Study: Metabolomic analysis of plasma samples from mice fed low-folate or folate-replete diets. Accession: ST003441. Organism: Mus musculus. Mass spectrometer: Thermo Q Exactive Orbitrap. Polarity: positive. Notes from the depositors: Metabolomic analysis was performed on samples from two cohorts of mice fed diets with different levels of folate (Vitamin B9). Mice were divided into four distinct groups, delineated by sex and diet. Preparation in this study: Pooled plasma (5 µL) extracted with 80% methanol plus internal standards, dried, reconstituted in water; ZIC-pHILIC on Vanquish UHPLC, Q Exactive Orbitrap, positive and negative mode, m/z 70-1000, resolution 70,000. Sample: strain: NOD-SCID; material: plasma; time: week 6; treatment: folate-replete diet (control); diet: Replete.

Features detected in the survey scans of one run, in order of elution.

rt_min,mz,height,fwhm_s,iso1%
0.30,103.087,6.4e5,8,-
0.30,98.071,6.0e5,7,-
0.30,111.092,3.1e5,15,-
0.30,151.098,2.8e5,10,-
0.30,87.092,2.7e5,12,-
0.30,153.114,2.7e5,10,-
0.30,122.071,2.6e5,17,-
0.30,128.118,2.3e5,12,-
0.30,172.072,2.0e5,12,-
0.30,119.082,1.6e5,17,-
0.30,178.109,1.1e5,15,-
0.30,144.077,7.6e4,36,-
0.34,95.060,8.6e5,11,-
0.36,83.060,5.4e5,98,-
0.36,212.175,1.2e5,82,-
0.38,164.093,7.5e4,44,-
0.42,135.096,1.9e5,18,-
0.42,135.061,1.1e5,29,-
0.44,95.060,9.1e5,6,-
0.56,111.092,2.0e5,17,-
0.58,213.094,2.0e5,28,-
0.64,112.087,9.6e5,12,-
0.64,151.098,2.1e5,8,-
0.66,95.060,9.2e5,22,-
0.70,103.087,6.3e5,7,-
0.70,135.097,2.0e5,8,-
0.76,238.199,1.2e5,67,-
0.98,95.060,9.6e5,12,-
0.98,135.096,2.0e5,42,-
1.00,112.087,8.1e5,16,-
1.09,88.076,8.1e5,73,-
1.15,104.071,6.2e5,16,-
1.15,147.984,8.3e4,83,-
1.19,135.096,1.6e5,24,-
1.19,135.144,1.2e5,66,-
1.21,112.087,8.9e5,10,-
1.21,95.060,8.8e5,33,-
1.21,103.087,3.3e5,5,-
1.29,212.109,1.3e5,70,-
1.31,104.071,6.1e5,17,-
